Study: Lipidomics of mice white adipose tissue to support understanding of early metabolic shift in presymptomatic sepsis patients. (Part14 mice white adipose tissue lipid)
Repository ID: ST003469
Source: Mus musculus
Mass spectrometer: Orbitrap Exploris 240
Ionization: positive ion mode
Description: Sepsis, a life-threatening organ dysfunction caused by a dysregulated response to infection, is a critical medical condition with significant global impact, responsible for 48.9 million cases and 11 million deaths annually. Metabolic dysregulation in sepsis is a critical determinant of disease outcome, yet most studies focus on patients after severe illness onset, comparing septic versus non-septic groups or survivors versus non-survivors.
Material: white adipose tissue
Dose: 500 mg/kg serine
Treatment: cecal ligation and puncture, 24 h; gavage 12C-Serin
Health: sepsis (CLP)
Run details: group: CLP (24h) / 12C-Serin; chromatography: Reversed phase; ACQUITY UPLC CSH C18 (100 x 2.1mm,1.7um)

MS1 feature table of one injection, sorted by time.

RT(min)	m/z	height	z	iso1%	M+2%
14.48	860.733	4.4e5	-	-	-
14.48	950.285	3.6e5	1	82	78
14.48	342.353	3.6e5	2	66	-
14.48	388.254	3.3e5	-	-	-
14.48	1438.455	3.1e5	1	116	-
14.48	342.603	2.9e5	2	70	-
14.48	463.131	2.6e5	-	-	-
14.48	278.893	2.6e5	-	-	-
14.48	984.822	2.3e5	-	-	-
14.48	936.569	2.2e5	-	-	-
14.49	1477.243	8.0e5	1	97	86
14.49	548.504	7.7e5	-	-	-
14.49	468.390	3.8e5	-	-	-
14.49	484.384	3.1e5	-	-	-
14.49	396.332	3.0e5	-	-	-
14.49	1421.390	2.7e5	-	-	-
14.49	739.550	2.5e5	-	-	-
14.49	1224.340	2.1e5	-	-	-
14.50	758.223	3.7e5	-	-	-
14.50	1482.240	2.4e5	-	-	-
14.51	648.629	1.6e6	-	-	-
14.51	829.716	4.5e5	-	-	-
14.51	1101.213	4.3e5	1	90	71
14.51	1100.212	3.2e5	-	-	-
14.52	917.720	6.4e5	-	-	-
14.55	1040.245	6.1e5	1	104	99
14.55	968.828	3.2e5	-	-	-
14.55	866.692	2.1e5	-	-	-
14.56	1234.362	3.6e5	1	111	-
14.57	1262.388	3.5e5	1	101	-
14.57	892.708	3.4e5	-	-	-
14.58	592.676	2.8e6	1	43	9
14.58	569.434	2.7e5	-	-	-
14.59	656.583	9.9e5	1	49	-
14.59	962.322	5.8e5	1	78	62
14.59	712.643	4.3e5	1	45	-
14.59	661.538	4.1e5	-	-	-
14.59	1295.286	3.1e5	1	99	99
14.60	1322.322	2.2e6	1	130	-
14.60	1413.375	4.5e5	1	98	-
14.60	355.070	4.2e5	-	-	-
14.60	865.689	3.4e5	-	-	-
14.60	1416.376	3.1e5	1	63	-
14.60	844.277	2.9e5	-	-	-
14.60	1369.280	2.9e5	-	-	-
14.61	202.078	2.6e6	1	13	-
14.61	890.319	2.6e6	1	72	69
14.61	687.554	2.3e6	1	45	11
14.61	1216.401	1.9e6	1	83	89
14.61	738.660	1.9e6	1	50	-
14.61	1230.406	1.8e6	1	104	87
14.61	703.528	1.2e6	1	53	-
14.61	912.765	1.0e6	1	70	-
14.61	724.645	9.8e5	1	46	-
14.61	1229.400	9.3e5	-	-	-
14.61	203.086	6.2e5	-	-	-
14.61	915.784	5.0e5	-	-	-
14.61	918.724	4.5e5	-	-	-
14.61	299.062	4.4e5	-	-	-
14.61	1113.289	3.9e5	-	-	-
14.61	861.737	2.6e5	-	-	-
14.61	285.010	2.4e5	-	-	-
14.61	966.317	2.2e5	-	-	-
14.62	1356.323	1.0e6	1	107	97
14.62	1215.385	4.9e5	-	-	-
14.62	359.029	3.7e5	-	-	-
14.62	943.816	2.6e5	-	-	-
14.62	998.291	2.6e5	-	-	-
14.62	935.709	2.5e5	-	-	-
14.62	565.355	2.3e5	-	-	-
14.62	543.340	2.2e5	-	-	-
14.63	713.569	2.7e6	1	44	12
14.63	764.676	2.4e6	1	48	14
14.63	729.543	1.4e6	1	54	19
14.63	1355.333	5.6e5	-	-	-
14.63	884.734	4.1e5	1	54	-
14.63	1354.333	3.9e5	-	-	-
14.63	774.564	3.0e5	-	-	-
14.64	1204.314	2.5e6	-	-	-
14.64	1262.368	1.8e6	1	107	89
14.64	750.661	1.2e6	1	54	20
14.64	1260.377	8.1e5	1	111	-
14.64	940.797	4.0e5	1	57	-
14.64	832.278	3.6e5	-	-	-
14.64	1130.332	3.4e5	1	84	88
14.64	1248.341	2.7e5	1	82	74
14.65	734.630	2.6e6	1	53	-
14.65	739.586	1.1e6	1	54	-
14.65	790.692	1.0e6	1	54	-
14.65	755.559	7.8e5	1	48	23
14.65	776.677	5.7e5	1	48	-
14.67	1085.346	2.3e5	1	106	-
14.68	762.660	5.9e5	1	36	-
14.68	220.935	2.2e5	-	-	-
14.69	1056.276	9.9e5	1	86	86
14.69	658.612	5.9e5	1	41	-
14.69	1469.424	5.1e5	-	-	-
14.69	878.741	3.2e5	-	-	-
14.69	909.695	2.8e5	-	-	-
14.69	781.579	2.4e5	2	65	-
14.69	709.719	2.4e5	-	-	-
14.69	1407.364	2.4e5	-	-	-
14.69	892.542	2.3e5	-	-	-
14.69	765.600	2.2e5	-	-	-
14.70	1484.438	2.3e6	1	143	-
14.70	1443.166	1.1e6	1	113	86
14.70	1443.640	9.8e5	1	125	-
14.70	636.629	8.3e5	1	45	-
14.70	1463.327	8.2e5	1	116	-
14.70	1442.166	7.5e5	-	-	-
14.70	760.645	7.0e5	1	53	-
14.70	1446.637	6.9e5	-	-	-
14.70	1483.426	6.9e5	-	-	-
14.70	1443.593	6.1e5	-	-	-
14.70	1444.095	4.5e5	-	-	-
14.70	1412.376	4.2e5	-	-	-
14.70	1428.372	3.9e5	1	124	99
14.70	1408.365	3.7e5	1	127	106
14.70	723.534	3.1e5	-	-	-
14.70	226.952	2.6e5	-	-	-
14.70	618.619	2.5e5	-	-	-
14.70	1457.415	2.2e5	1	117	-
14.71	1416.278	8.2e5	1	137	-
14.71	1415.376	3.7e5	-	-	-
14.71	915.707	3.5e5	1	72	-
14.72	910.754	5.4e5	1	73	-
14.72	966.811	2.8e5	1	77	-
14.73	904.758	8.7e5	1	58	-
14.74	1421.275	4.5e5	-	-	-
14.76	1201.410	3.7e5	1	109	79
14.76	997.310	3.2e5	1	98	62
14.76	1200.410	2.7e5	-	-	-
14.77	966.263	5.6e5	-	-	-
14.77	967.264	5.5e5	1	91	54
14.77	536.577	3.3e5	1	47	-
14.77	996.310	3.0e5	-	-	-
14.77	1064.427	2.8e5	1	95	81
14.77	609.666	2.1e5	-	-	-
14.79	862.749	7.4e5	1	57	-
14.79	786.660	5.1e5	1	53	-
14.79	1472.337	4.5e5	-	-	-
14.79	846.293	4.2e5	1	70	76
14.79	960.820	3.9e5	1	44	-
14.79	910.707	3.2e5	1	48	-
14.79	925.689	2.6e5	1	80	-
14.80	930.772	1.8e6	1	66	30
14.80	935.731	1.1e6	1	64	27
14.80	867.704	6.6e5	1	51	-
14.80	715.546	5.8e5	1	43	24
14.80	958.804	4.1e5	1	60	-
14.80	1040.246	2.6e5	-	-	-
14.80	968.828	2.5e5	1	66	-
14.80	919.816	2.2e5	1	57	-
14.81	684.650	1.6e6	1	49	13
14.81	607.566	1.5e6	1	48	10
14.81	341.305	1.1e6	1	19	-
14.81	670.634	1.1e6	1	35	-
14.81	1473.338	6.8e5	1	110	83
14.81	951.705	6.4e5	1	56	32
14.81	698.666	6.0e5	1	40	-
14.81	625.577	5.9e5	1	46	-
14.81	986.839	5.5e5	1	60	22
14.81	972.820	5.3e5	1	67	-
14.81	1288.103	4.6e5	1	68	36
14.81	696.614	4.6e5	1	50	-
14.81	709.523	3.2e5	-	-	-
14.81	705.518	2.8e5	1	41	-
14.81	1308.383	2.5e5	1	92	106
14.81	752.676	2.5e5	-	-	-
14.81	732.540	2.3e5	-	-	-
14.82	888.765	1.5e6	-	-	-
14.82	893.720	1.3e6	1	56	-
14.82	1463.230	8.9e5	-	-	-
14.82	944.827	6.6e5	1	61	-
14.82	722.629	4.4e5	1	52	-
14.82	853.729	2.3e5	-	-	-
14.83	970.843	3.7e5	1	66	-
14.84	919.736	1.0e6	1	60	-
14.84	956.829	2.6e5	1	79	-
14.85	1209.292	1.7e6	-	-	-
14.85	889.768	9.0e5	-	-	-
14.85	1425.246	6.6e5	1	103	88
14.86	1290.420	1.3e6	1	113	-
14.86	914.781	1.3e6	1	70	-
14.86	1304.425	1.2e6	1	122	90
14.86	1368.184	8.3e5	1	109	-
14.86	1303.419	6.6e5	-	-	-
14.86	1211.291	5.3e5	1	46	-
14.86	1263.587	4.9e5	1	106	68
14.86	1424.246	4.3e5	-	-	-
14.86	1263.198	3.8e5	1	110	-
14.86	777.233	3.0e5	-	-	-
14.86	1186.308	2.5e5	-	-	-
14.86	908.789	2.3e5	1	52	-
14.86	359.029	2.1e5	-	-	-
14.87	1458.231	1.6e6	1	143	-
14.87	1327.321	6.1e5	-	-	-
14.87	1464.230	5.3e5	1	62	22
14.87	1159.183	3.7e5	1	83	98
14.87	1284.327	3.0e5	1	104	79
14.87	1249.235	2.9e5	1	123	-
14.87	1289.404	2.6e5	-	-	-
14.87	1263.546	2.4e5	1	118	-
14.87	880.750	2.2e5	-	-	-
14.87	788.479	2.1e5	-	-	-
14.87	1428.350	2.1e5	1	131	-
14.88	1296.283	2.2e5	1	62	-
14.91	1278.332	1.1e6	1	120	-
14.91	1334.395	4.9e5	1	116	-
14.91	1036.341	3.6e5	1	100	102
14.93	684.614	4.2e5	1	46	-
14.93	632.634	2.6e5	1	52	-
14.94	964.338	1.3e6	1	89	84
14.94	916.797	1.1e6	1	61	-
14.94	650.645	9.2e5	1	50	-
14.94	672.627	6.2e5	1	44	-
14.94	723.734	3.0e5	1	58	-
14.94	937.723	2.3e5	1	65	-
14.96	1308.216	2.7e6	1	128	-
14.97	744.654	1.8e6	1	49	14
14.97	732.617	1.2e6	1	55	15
14.97	738.550	1.1e6	1	42	21
14.97	1364.279	9.5e5	1	114	-
14.97	800.716	6.1e5	1	53	21
14.97	786.701	5.3e5	1	51	-
14.97	753.545	3.5e5	1	59	40
14.97	757.648	3.0e5	-	-	-
14.99	1398.266	8.6e5	1	139	-
14.99	1146.326	7.2e5	1	101	103
14.99	869.720	4.1e5	1	66	-
14.99	1340.299	2.5e5	-	-	-
15.00	864.764	5.4e5	1	62	-
15.00	766.692	2.8e5	1	51	-
15.02	890.781	1.3e6	1	59	-
15.02	895.736	8.8e5	1	59	22
15.02	710.630	5.9e5	1	62	-
15.02	1446.401	5.4e5	-	-	-
15.02	886.750	5.0e5	-	-	-
15.02	1455.329	4.1e5	1	125	-
15.02	942.812	4.1e5	1	65	-
15.02	911.714	3.1e5	1	47	-
15.02	1274.429	2.7e5	1	115	-
15.02	715.585	2.7e5	1	53	-
15.02	932.832	2.2e5	1	62	-
15.03	736.645	9.6e5	1	52	17
15.03	634.541	5.3e5	-	-	-
15.03	741.600	4.7e5	1	43	-
15.03	917.721	4.7e5	1	55	-
15.03	946.843	3.7e5	1	73	-
15.03	1383.401	2.4e5	1	104	-
15.04	912.767	6.2e5	1	70	-
15.04	921.751	6.0e5	1	55	21
15.04	968.828	4.1e5	1	84	-
15.04	792.708	3.7e5	1	63	-
15.04	933.696	2.5e5	1	56	-
15.04	972.858	2.3e5	-	-	-
15.05	762.661	8.7e5	1	48	26
15.05	767.616	3.6e5	1	66	-
15.05	818.723	3.1e5	1	62	-
15.05	783.590	2.2e5	1	59	-
15.06	1138.444	2.5e5	1	110	96
15.07	1457.328	4.2e5	1	63	-
15.07	1040.284	3.7e5	1	94	97
15.07	906.773	3.3e5	1	60	-
15.07	1454.329	3.3e5	-	-	-
15.08	1377.441	2.8e5	-	-	-
15.08	890.723	2.7e5	1	64	-
15.09	1364.435	6.7e5	1	124	-
15.09	1378.444	6.2e5	1	133	-
15.09	932.785	4.4e5	1	67	-
15.09	1296.354	3.3e5	1	103	94
15.09	1337.201	2.6e5	1	96	-
15.09	937.746	2.3e5	-	-	-
15.09	804.742	2.1e5	2	152	-
15.11	817.609	2.8e5	-	-	-
15.12	788.677	1.7e6	1	52	18
15.12	793.631	6.3e5	1	53	20
15.12	1340.304	4.3e5	1	96	52
15.12	809.605	4.1e5	1	61	31
15.12	812.654	4.0e5	1	63	-
15.12	920.312	2.8e5	1	90	77
15.13	844.740	3.7e5	1	61	-
15.13	830.724	2.4e5	1	65	-
15.14	1353.347	9.2e5	1	93	79
15.14	1352.345	6.1e5	-	-	-
15.14	1408.416	2.8e5	1	122	-
15.16	1248.250	6.4e5	1	122	-
15.17	652.708	2.9e5	1	45	-
15.17	579.619	2.7e5	1	30	-
15.17	864.708	2.6e5	1	54	-
15.18	819.647	6.9e5	1	51	16
15.18	856.741	2.6e5	1	58	-
15.20	1054.297	2.2e6	1	103	92
15.20	814.692	1.3e6	1	58	21
15.20	835.621	4.8e5	1	68	24
15.20	870.756	4.2e5	1	57	-
15.20	1110.360	3.2e5	1	102	105
15.20	1440.990	2.2e5	1	81	-
15.22	872.768	2.2e5	-	-	-
15.22	757.649	2.1e5	-	-	-
15.23	1292.385	1.7e6	1	118	-
15.23	1039.358	7.8e5	1	96	61
15.23	1038.357	7.4e5	-	-	-
15.23	918.810	3.9e5	1	58	-
15.23	990.273	2.7e5	2	175	-
15.24	861.636	4.8e5	1	65	28
15.24	896.772	4.1e5	1	63	-
15.24	882.756	3.1e5	1	55	-
15.24	923.764	2.3e5	1	50	-
15.25	840.708	1.3e6	1	58	-
15.25	1467.007	8.5e5	1	85	43
15.25	675.590	3.2e5	1	49	-
15.25	1471.960	2.4e5	1	85	40
15.25	670.635	2.3e5	1	45	-
15.26	845.663	6.1e5	1	57	-
15.27	841.246	5.4e5	2	132	-
15.27	916.739	3.4e5	1	67	27
15.30	802.690	2.5e5	1	39	-
15.30	906.851	2.2e5	1	64	-
15.30	1490.318	2.2e5	1	77	71
15.31	1452.460	7.2e5	1	129	105
15.31	1438.455	6.4e5	1	125	-
15.31	1451.456	3.5e5	-	-	-
15.31	1412.201	2.1e5	-	-	-
15.32	1156.402	2.5e6	1	115	-
15.32	871.679	1.9e6	1	60	19
15.32	887.653	1.4e6	1	60	22
15.32	908.771	6.7e5	1	64	-
15.32	892.793	4.3e5	1	56	-
15.32	1214.465	3.6e5	1	59	-
15.32	1212.464	3.1e5	1	96	-
15.32	897.755	3.0e5	1	57	-
15.33	922.786	9.5e5	1	68	26
15.33	828.706	2.2e5	1	71	-
15.34	1115.299	2.3e5	1	85	59
15.35	1427.371	5.0e5	1	105	89
15.35	712.645	4.4e5	1	37	-
15.35	1426.368	3.2e5	-	-	-
15.35	717.600	2.2e5	1	42	-
15.38	913.669	2.6e6	1	65	24
15.38	948.802	2.4e6	1	63	25
15.38	934.787	1.3e6	1	64	24
15.38	920.772	1.0e6	1	67	-
15.38	854.723	3.4e5	1	61	29
15.38	738.660	2.7e5	-	-	-
15.38	1027.282	2.5e5	2	192	-
15.38	910.783	2.3e5	1	43	-
15.39	994.329	2.1e5	1	99	83
15.40	942.755	3.0e5	1	64	31
15.42	764.676	1.0e6	1	53	17
15.42	769.632	5.4e5	1	51	-
15.42	820.737	3.9e5	1	56	-
15.42	785.608	2.6e5	1	51	-
15.43	764.589	2.6e5	2	100	-
15.44	878.256	1.6e6	2	167	-
15.44	1128.316	1.5e6	1	103	108
15.44	795.647	1.4e6	1	54	16
15.44	1367.404	1.2e6	1	99	91
15.44	846.754	8.5e5	1	56	23
15.44	811.622	8.4e5	1	50	19
15.44	1366.403	8.3e5	-	-	-
15.44	832.739	5.2e5	1	58	19
15.44	1184.378	2.7e5	1	106	-
15.48	1113.376	5.0e5	1	74	54
15.48	1469.022	4.5e5	1	87	38
15.48	1112.375	4.2e5	-	-	-
15.50	872.769	2.1e6	1	59	21
15.50	837.637	1.9e6	1	58	23
15.50	858.756	1.2e6	1	57	-
15.50	623.002	4.3e5	2	99	-
15.51	1064.792	5.8e5	2	130	-
15.52	1064.292	2.4e5	-	-	-
15.54	1230.420	1.6e6	1	108	-
15.54	939.684	7.6e5	1	82	-
15.54	974.818	7.5e5	1	76	-
15.54	1288.483	3.8e5	1	63	37
15.56	918.756	2.5e6	1	61	-
15.56	923.710	1.0e6	1	61	20
15.56	960.801	4.2e5	-	-	-
15.56	1286.484	2.8e5	1	95	-
15.56	883.752	2.2e5	-	-	-
15.57	947.788	2.4e5	-	-	-
15.60	915.265	2.6e6	2	178	-
15.60	919.262	6.7e5	-	-	-
15.60	481.413	3.6e5	2	72	-
15.60	941.686	2.8e5	1	69	-
15.60	882.755	2.4e5	-	-	-
15.61	961.813	6.4e5	1	67	28
15.63	202.078	2.0e6	1	15	-
15.63	1440.421	6.1e5	1	97	-
15.63	804.708	5.6e5	1	45	-
15.64	978.849	7.0e5	1	63	-
15.64	964.832	5.9e5	1	61	-
15.64	935.781	5.8e5	-	-	-
15.64	908.771	5.4e5	1	70	-
15.64	1101.303	2.8e5	2	188	-
15.64	804.490	2.5e5	-	-	-
15.64	1070.351	2.2e5	-	-	-
15.65	957.669	3.0e5	1	90	75
15.65	1068.348	2.5e5	-	-	-
